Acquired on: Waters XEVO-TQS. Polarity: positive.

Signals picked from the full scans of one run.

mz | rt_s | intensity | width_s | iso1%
686.627 | 370 | 1.1e7 | 60 | -
834.290 | 370 | 1.1e7 | 41 | -
542.478 | 370 | 1.0e7 | 35 | -
270.098 | 373 | 2.6e7 | 275 | -
358.697 | 373 | 1.6e7 | 247 | -
358.761 | 373 | 1.5e7 | 278 | -
270.290 | 373 | 1.5e7 | 259 | -
833.970 | 373 | 1.4e7 | 155 | -
489.925 | 373 | 1.2e7 | 47 | -
252.941 | 373 | 1.1e7 | 19 | -
665.952 | 373 | 9.6e6 | 35 | -
686.499 | 377 | 1.3e7 | 54 | -
760.555 | 380 | 1.9e7 | 250 | -
833.778 | 383 | 1.3e7 | 174 | -
686.435 | 383 | 1.3e7 | 127 | -
834.034 | 383 | 1.2e7 | 98 | -
252.685 | 383 | 1.1e7 | 47 | -
251.149 | 383 | 9.8e6 | 35 | -
359.594 | 383 | 9.5e6 | 19 | -
358.505 | 386 | 1.5e7 | 320 | -
833.906 | 386 | 1.4e7 | 139 | -
831.474 | 386 | 1.2e7 | 146 | -
542.414 | 386 | 1.1e7 | 35 | -
145.131 | 386 | 1.1e7 | 28 | -
578.516 | 386 | 1.0e7 | 25 | -
358.377 | 389 | 1.5e7 | 244 | -
610.137 | 389 | 1.3e7 | 187 | -
798.511 | 389 | 1.2e7 | 190 | -
269.714 | 392 | 2.8e7 | 278 | -
269.970 | 392 | 2.6e7 | 278 | -
760.683 | 392 | 1.3e7 | 218 | -
834.162 | 392 | 1.2e7 | 19 | -
686.947 | 392 | 1.0e7 | 32 | -
144.683 | 392 | 9.4e6 | 32 | -
303.644 | 395 | 1.9e7 | 244 | -
760.939 | 395 | 1.4e7 | 209 | -
833.522 | 395 | 1.3e7 | 171 | -
686.371 | 399 | 1.4e7 | 152 | -
760.811 | 399 | 1.4e7 | 209 | -
358.313 | 399 | 1.3e7 | 66 | -
760.491 | 402 | 1.7e7 | 247 | -
760.875 | 402 | 1.4e7 | 215 | -
359.082 | 402 | 1.4e7 | 196 | -
761.067 | 402 | 1.4e7 | 168 | -
609.689 | 402 | 1.2e7 | 165 | -
356.969 | 402 | 1.1e7 | 22 | -
357.033 | 402 | 1.1e7 | 51 | -
760.619 | 405 | 1.7e7 | 218 | -
760.747 | 405 | 1.6e7 | 193 | -
269.458 | 405 | 1.6e7 | 288 | -
761.131 | 405 | 1.3e7 | 66 | -
401.971 | 405 | 1.2e7 | 244 | -
798.895 | 405 | 1.2e7 | 206 | -
269.906 | 408 | 2.6e7 | 285 | -
402.099 | 408 | 1.4e7 | 297 | -
610.201 | 408 | 1.3e7 | 161 | -
267.858 | 411 | 3.2e7 | 339 | -
270.034 | 411 | 2.7e7 | 285 | -
709.990 | 411 | 1.2e7 | 28 | -
402.291 | 421 | 1.3e7 | 199 | -
179.190 | 424 | 2.3e7 | 310 | -
178.742 | 424 | 2.2e7 | 323 | -
179.318 | 427 | 1.5e7 | 285 | -
305.692 | 427 | 1.0e7 | 28 | -
179.254 | 430 | 2.2e7 | 329 | -
178.614 | 430 | 1.8e7 | 278 | -
577.748 | 430 | 1.3e7 | 32 | -
267.922 | 433 | 3.3e7 | 291 | -
267.730 | 433 | 2.8e7 | 278 | -
178.870 | 433 | 2.4e7 | 294 | -
269.522 | 433 | 2.0e7 | 282 | -
490.501 | 437 | 1.1e7 | 117 | -
401.907 | 437 | 1.1e7 | 120 | -
178.998 | 443 | 2.7e7 | 301 | -
179.126 | 443 | 2.5e7 | 310 | -
178.934 | 443 | 2.4e7 | 310 | -
179.062 | 446 | 2.5e7 | 326 | -
178.806 | 446 | 2.3e7 | 291 | -
178.678 | 446 | 1.8e7 | 288 | -
709.862 | 446 | 1.4e7 | 158 | -
162.033 | 449 | 1.3e7 | 142 | -
162.097 | 449 | 1.1e7 | 120 | -
178.550 | 449 | 1.1e7 | 41 | -
446.013 | 452 | 1.3e7 | 168 | -
446.397 | 456 | 1.2e7 | 35 | -
252.813 | 459 | 2.2e7 | 183 | -
339.621 | 459 | 1.2e7 | 98 | -
161.777 | 459 | 1.1e7 | 35 | -
343.782 | 459 | 9.8e6 | 57 | -
341.861 | 462 | 1.5e7 | 149 | -
446.333 | 462 | 1.4e7 | 104 | -
686.307 | 462 | 9.5e6 | 32 | -
430.521 | 462 | 8.9e6 | 35 | -
251.021 | 465 | 2.1e7 | 174 | -
251.085 | 465 | 2.0e7 | 174 | -
709.925 | 465 | 1.2e7 | 142 | -
339.557 | 465 | 1.1e7 | 101 | -
358.313 | 465 | 1.1e7 | 16 | -
751.018 | 465 | 1.1e7 | 104 | -
340.069 | 465 | 9.8e6 | 95 | -
251.149 | 468 | 2.2e7 | 142 | -
250.765 | 468 | 2.1e7 | 168 | -
253.005 | 468 | 2.1e7 | 190 | -
252.749 | 468 | 2.0e7 | 215 | -
534.349 | 468 | 1.9e7 | 253 | -
252.621 | 468 | 1.9e7 | 190 | -
341.669 | 468 | 1.9e7 | 136 | -
253.069 | 468 | 1.8e7 | 199 | -
253.133 | 468 | 1.8e7 | 152 | -
341.797 | 468 | 1.7e7 | 149 | -
341.605 | 468 | 1.6e7 | 152 | -
145.003 | 468 | 1.6e7 | 22 | -
489.861 | 468 | 1.5e7 | 168 | -
144.747 | 468 | 1.5e7 | 19 | -
710.246 | 468 | 1.4e7 | 218 | -
145.067 | 468 | 1.4e7 | 38 | -
342.053 | 468 | 1.3e7 | 117 | -
339.685 | 468 | 1.3e7 | 108 | -
710.054 | 468 | 1.3e7 | 152 | -
144.811 | 468 | 1.3e7 | 57 | -
710.374 | 468 | 1.3e7 | 171 | -
161.969 | 468 | 1.2e7 | 123 | -
342.117 | 468 | 1.2e7 | 89 | -
577.684 | 468 | 1.2e7 | 98 | -
388.592 | 468 | 1.0e7 | 13 | -
253.261 | 468 | 1.0e7 | 98 | -
118.049 | 471 | 2.0e7 | 127 | -
150.125 | 471 | 1.9e7 | 98 | -
117.921 | 471 | 1.8e7 | 120 | -
150.317 | 471 | 1.7e7 | 98 | -
341.477 | 471 | 1.4e7 | 136 | -
665.952 | 471 | 1.4e7 | 133 | -
161.841 | 471 | 1.2e7 | 98 | -
341.349 | 471 | 1.2e7 | 123 | -
750.826 | 471 | 1.1e7 | 104 | -
622.042 | 475 | 1.8e7 | 253 | -
445.949 | 475 | 1.4e7 | 180 | -
341.413 | 475 | 1.3e7 | 127 | -
445.885 | 475 | 1.3e7 | 123 | -
750.698 | 475 | 1.0e7 | 76 | -
250.637 | 478 | 1.8e7 | 158 | -
534.221 | 478 | 1.7e7 | 231 | -
666.400 | 478 | 1.4e7 | 130 | -
754.282 | 478 | 1.4e7 | 76 | -
751.082 | 478 | 1.3e7 | 82 | -
339.749 | 478 | 1.2e7 | 101 | -
402.419 | 478 | 9.9e6 | 73 | -
250.573 | 481 | 1.9e7 | 171 | -
490.117 | 481 | 1.6e7 | 161 | -
751.146 | 481 | 1.2e7 | 63 | -
340.005 | 481 | 1.2e7 | 101 | -
750.762 | 481 | 1.1e7 | 89 | -
341.989 | 484 | 1.7e7 | 155 | -
490.437 | 484 | 1.3e7 | 158 | -
750.634 | 484 | 1.1e7 | 35 | -
750.954 | 484 | 1.1e7 | 114 | -
339.493 | 484 | 1.0e7 | 98 | -
490.181 | 487 | 1.6e7 | 253 | -
341.733 | 487 | 1.6e7 | 146 | -
534.477 | 487 | 1.5e7 | 155 | -
578.644 | 487 | 1.0e7 | 73 | -
250.957 | 490 | 2.5e7 | 155 | -
252.877 | 490 | 2.0e7 | 209 | -
118.177 | 490 | 1.7e7 | 139 | -
341.925 | 490 | 1.6e7 | 127 | -
252.493 | 490 | 1.5e7 | 133 | -
341.541 | 490 | 1.4e7 | 161 | -
578.516 | 490 | 1.4e7 | 130 | -
339.813 | 490 | 1.2e7 | 95 | -
339.941 | 490 | 1.2e7 | 101 | -
621.722 | 490 | 1.2e7 | 85 | -
250.829 | 494 | 2.2e7 | 165 | -
252.685 | 494 | 2.0e7 | 152 | -
534.285 | 494 | 1.8e7 | 253 | -
533.773 | 494 | 1.6e7 | 187 | -
250.509 | 494 | 1.6e7 | 136 | -
250.445 | 494 | 1.4e7 | 114 | -
665.824 | 494 | 1.4e7 | 120 | -
161.905 | 494 | 1.3e7 | 130 | -
339.877 | 494 | 1.3e7 | 117 | -
161.777 | 494 | 1.2e7 | 60 | -
161.713 | 494 | 1.1e7 | 85 | -
798.319 | 494 | 1.1e7 | 76 | -
665.888 | 497 | 1.5e7 | 142 | -
490.309 | 497 | 1.5e7 | 165 | -
754.218 | 497 | 1.2e7 | 120 | -
489.733 | 497 | 1.2e7 | 108 | -
533.709 | 497 | 1.2e7 | 123 | -
150.253 | 500 | 1.8e7 | 101 | -
666.208 | 500 | 1.5e7 | 165 | -
446.269 | 500 | 1.4e7 | 142 | -
754.026 | 500 | 1.2e7 | 85 | -
753.962 | 500 | 1.2e7 | 66 | -
578.580 | 500 | 1.2e7 | 101 | -
358.313 | 500 | 1.0e7 | 28 | -
402.483 | 500 | 9.5e6 | 35 | -
145.131 | 500 | 8.9e6 | 41 | -
578.196 | 503 | 2.1e7 | 247 | -
118.305 | 503 | 1.9e7 | 114 | -
149.804 | 503 | 1.9e7 | 85 | -
149.868 | 503 | 1.9e7 | 104 | -
118.241 | 503 | 1.8e7 | 114 | -
117.857 | 503 | 1.7e7 | 108 | -
710.118 | 503 | 1.6e7 | 149 | -
577.748 | 503 | 1.5e7 | 101 | -
666.144 | 503 | 1.5e7 | 196 | -
117.793 | 503 | 1.5e7 | 117 | -
666.016 | 503 | 1.5e7 | 152 | -
117.729 | 503 | 1.3e7 | 73 | -
754.154 | 503 | 1.2e7 | 89 | -
753.770 | 503 | 1.0e7 | 32 | -
401.843 | 503 | 1.0e7 | 51 | -
622.618 | 503 | 9.9e6 | 73 | -
665.696 | 503 | 9.7e6 | 44 | -
666.592 | 503 | 9.6e6 | 47 | -
144.875 | 503 | 9.4e6 | 28 | -
161.649 | 503 | 9.3e6 | 44 | -
533.901 | 506 | 2.0e7 | 240 | -
533.965 | 506 | 1.9e7 | 240 | -
534.029 | 506 | 1.9e7 | 231 | -
118.113 | 506 | 1.8e7 | 120 | -
666.080 | 506 | 1.6e7 | 136 | -
666.336 | 506 | 1.5e7 | 165 | -
251.213 | 506 | 1.4e7 | 123 | -
709.990 | 506 | 1.4e7 | 117 | -
709.798 | 506 | 1.2e7 | 127 | -
534.093 | 509 | 2.0e7 | 253 | -
622.298 | 509 | 1.8e7 | 221 | -
621.914 | 509 | 1.6e7 | 149 | -
533.837 | 509 | 1.6e7 | 215 | -
710.310 | 509 | 1.3e7 | 180 | -
710.438 | 509 | 1.3e7 | 136 | -
622.554 | 509 | 1.2e7 | 111 | -
798.447 | 509 | 1.1e7 | 44 | -
117.665 | 509 | 9.7e6 | 57 | -
666.656 | 509 | 9.6e6 | 54 | -
578.708 | 509 | 8.5e6 | 44 | -
250.701 | 513 | 2.0e7 | 212 | -
445.821 | 513 | 1.2e7 | 142 | -
162.161 | 513 | 1.2e7 | 104 | -
145.067 | 513 | 9.5e6 | 35 | -
622.170 | 516 | 1.9e7 | 221 | -
622.106 | 516 | 1.8e7 | 244 | -
490.053 | 516 | 1.7e7 | 180 | -
489.989 | 516 | 1.7e7 | 171 | -
490.245 | 516 | 1.7e7 | 218 | -
577.876 | 516 | 1.7e7 | 234 | -
577.940 | 516 | 1.7e7 | 244 | -
577.812 | 516 | 1.6e7 | 209 | -
489.925 | 516 | 1.6e7 | 142 | -
622.426 | 516 | 1.5e7 | 180 | -
446.205 | 516 | 1.3e7 | 108 | -
753.898 | 516 | 1.0e7 | 63 | -
798.063 | 516 | 9.2e6 | 57 | -
621.658 | 516 | 9.0e6 | 25 | -
578.004 | 519 | 1.9e7 | 209 | -
578.452 | 519 | 1.8e7 | 209 | -
621.850 | 519 | 1.6e7 | 171 | -
622.362 | 519 | 1.6e7 | 206 | -
489.797 | 519 | 1.5e7 | 155 | -
622.490 | 519 | 1.4e7 | 155 | -
446.141 | 519 | 1.4e7 | 177 | -
446.397 | 519 | 1.4e7 | 51 | -
666.464 | 519 | 1.3e7 | 123 | -
665.760 | 519 | 1.2e7 | 85 | -
754.090 | 519 | 1.0e7 | 89 | -
252.941 | 522 | 2.0e7 | 168 | -
534.413 | 522 | 1.8e7 | 250 | -
149.676 | 522 | 1.5e7 | 79 | -
534.541 | 522 | 1.4e7 | 104 | -
253.197 | 522 | 1.3e7 | 133 | -
798.255 | 522 | 1.1e7 | 98 | -
797.999 | 522 | 9.9e6 | 44 | -
798.191 | 522 | 9.8e6 | 60 | -
250.893 | 525 | 2.1e7 | 193 | -
578.388 | 525 | 1.9e7 | 237 | -
149.996 | 525 | 1.9e7 | 95 | -
621.786 | 525 | 1.4e7 | 133 | -
754.346 | 525 | 1.2e7 | 82 | -
710.502 | 525 | 1.1e7 | 85 | -
162.225 | 525 | 1.0e7 | 57 | -
251.277 | 525 | 9.6e6 | 54 | -
710.630 | 525 | 9.2e6 | 22 | -
150.060 | 528 | 2.1e7 | 98 | -
150.189 | 528 | 2.0e7 | 95 | -
149.932 | 528 | 1.9e7 | 92 | -
117.985 | 528 | 1.8e7 | 142 | -
578.132 | 528 | 1.8e7 | 244 | -
252.557 | 528 | 1.7e7 | 142 | -
621.978 | 528 | 1.6e7 | 190 | -
144.939 | 528 | 8.3e6 | 16 | -
622.234 | 532 | 1.7e7 | 256 | -
753.834 | 532 | 1.2e7 | 66 | -
754.410 | 532 | 1.0e7 | 89 | -
534.157 | 535 | 2.0e7 | 263 | -
490.373 | 535 | 1.6e7 | 190 | -
666.528 | 535 | 1.2e7 | 108 | -
578.324 | 538 | 1.9e7 | 244 | -
578.068 | 538 | 1.9e7 | 256 | -
666.272 | 538 | 1.5e7 | 202 | -
710.182 | 538 | 1.5e7 | 165 | -
402.163 | 538 | 1.4e7 | 278 | -
446.077 | 538 | 1.3e7 | 196 | -
358.441 | 538 | 9.7e6 | 38 | -
144.747 | 538 | 8.4e6 | 32 | -
578.260 | 541 | 1.7e7 | 215 | -
683.938 | 557 | 1.3e8 | 158 | -
684.066 | 557 | 1.3e8 | 142 | -
683.810 | 557 | 1.3e8 | 28 | -
684.130 | 557 | 1.3e8 | 28 | -
683.874 | 557 | 1.3e8 | 158 | -
684.002 | 557 | 1.3e8 | 168 | -
683.746 | 557 | 1.3e8 | 158 | -
683.682 | 557 | 1.2e8 | 32 | -
683.618 | 557 | 1.2e8 | 28 | -
684.387 | 557 | 1.2e8 | 25 | -
684.195 | 557 | 1.2e8 | 158 | -
684.258 | 557 | 1.2e8 | 28 | -
683.554 | 557 | 1.1e8 | 32 | -
684.450 | 557 | 1.1e8 | 28 | -
684.514 | 557 | 1.0e8 | 25 | -
684.322 | 557 | 1.0e8 | 161 | -
684.899 | 557 | 1.0e8 | 22 | -
684.835 | 557 | 1.0e8 | 28 | -
684.706 | 557 | 9.9e7 | 22 | -
684.963 | 557 | 9.8e7 | 25 | -
684.579 | 557 | 9.8e7 | 28 | -
684.771 | 557 | 9.7e7 | 25 | -
683.490 | 557 | 9.5e7 | 22 | -
685.027 | 557 | 9.4e7 | 32 | -
684.643 | 557 | 9.3e7 | 32 | -
685.155 | 557 | 9.1e7 | 32 | -
685.219 | 557 | 8.8e7 | 25 | -
685.411 | 557 | 8.6e7 | 28 | -
685.091 | 557 | 8.6e7 | 161 | -
685.539 | 557 | 8.4e7 | 22 | -
685.923 | 557 | 8.3e7 | 25 | -
685.283 | 557 | 8.1e7 | 22 | -
685.987 | 557 | 8.1e7 | 28 | -
685.795 | 557 | 8.1e7 | 146 | -
686.115 | 557 | 7.8e7 | 25 | -
685.347 | 557 | 7.8e7 | 22 | -
685.475 | 557 | 7.8e7 | 32 | -
685.731 | 557 | 7.7e7 | 28 | -
685.859 | 557 | 7.6e7 | 22 | -
686.051 | 557 | 7.5e7 | 22 | -
685.603 | 557 | 7.3e7 | 25 | -
683.426 | 557 | 7.3e7 | 32 | -
686.179 | 557 | 7.1e7 | 22 | -
685.667 | 557 | 7.0e7 | 146 | -
686.307 | 557 | 5.9e7 | 22 | -
686.243 | 557 | 5.8e7 | 161 | -
686.371 | 557 | 5.3e7 | 22 | -
686.435 | 557 | 4.7e7 | 22 | -
686.499 | 557 | 4.6e7 | 25 | -
686.819 | 557 | 4.0e7 | 28 | -
686.563 | 557 | 3.9e7 | 28 | -
687.011 | 557 | 3.8e7 | 25 | -
686.947 | 557 | 3.7e7 | 22 | -
683.362 | 557 | 3.6e7 | 28 | -
687.203 | 557 | 3.5e7 | 38 | -
687.267 | 557 | 3.2e7 | 28 | -
687.331 | 557 | 2.6e7 | 22 | -
687.395 | 557 | 2.4e7 | 142 | -
687.523 | 557 | 2.2e7 | 16 | -
687.907 | 557 | 2.0e7 | 25 | -
687.651 | 557 | 1.9e7 | 13 | -
687.843 | 557 | 1.8e7 | 13 | -
687.971 | 557 | 1.8e7 | 13 | -
688.035 | 557 | 1.8e7 | 13 | -
688.099 | 557 | 1.6e7 | 19 | -
798.831 | 560 | 2.7e7 | 22 | -
799.279 | 560 | 2.1e7 | 19 | -
687.459 | 560 | 2.0e7 | 57 | -
799.663 | 560 | 1.9e7 | 13 | -
800.111 | 560 | 1.6e7 | 13 | -
757.547 | 563 | 1.3e8 | 22 | -
757.611 | 563 | 1.3e8 | 22 | -
757.675 | 563 | 1.3e8 | 28 | -
757.739 | 563 | 1.3e8 | 28 | -
757.803 | 563 | 1.3e8 | 28 | -
757.867 | 563 | 1.3e8 | 32 | -
757.931 | 563 | 1.3e8 | 28 | -
757.995 | 563 | 1.3e8 | 28 | -
758.059 | 563 | 1.3e8 | 28 | -
758.123 | 563 | 1.3e8 | 28 | -
759.979 | 563 | 1.3e8 | 22 | -
758.251 | 563 | 1.3e8 | 22 | -
759.851 | 563 | 1.3e8 | 19 | -
759.531 | 563 | 1.3e8 | 19 | -
758.187 | 563 | 1.3e8 | 25 | -
758.315 | 563 | 1.3e8 | 22 | -
758.379 | 563 | 1.3e8 | 22 | -
758.443 | 563 | 1.3e8 | 22 | -
758.507 | 563 | 1.3e8 | 22 | -
758.571 | 563 | 1.3e8 | 22 | -
758.635 | 563 | 1.3e8 | 22 | -
758.699 | 563 | 1.3e8 | 22 | -
758.763 | 563 | 1.3e8 | 22 | -
758.891 | 563 | 1.3e8 | 22 | -
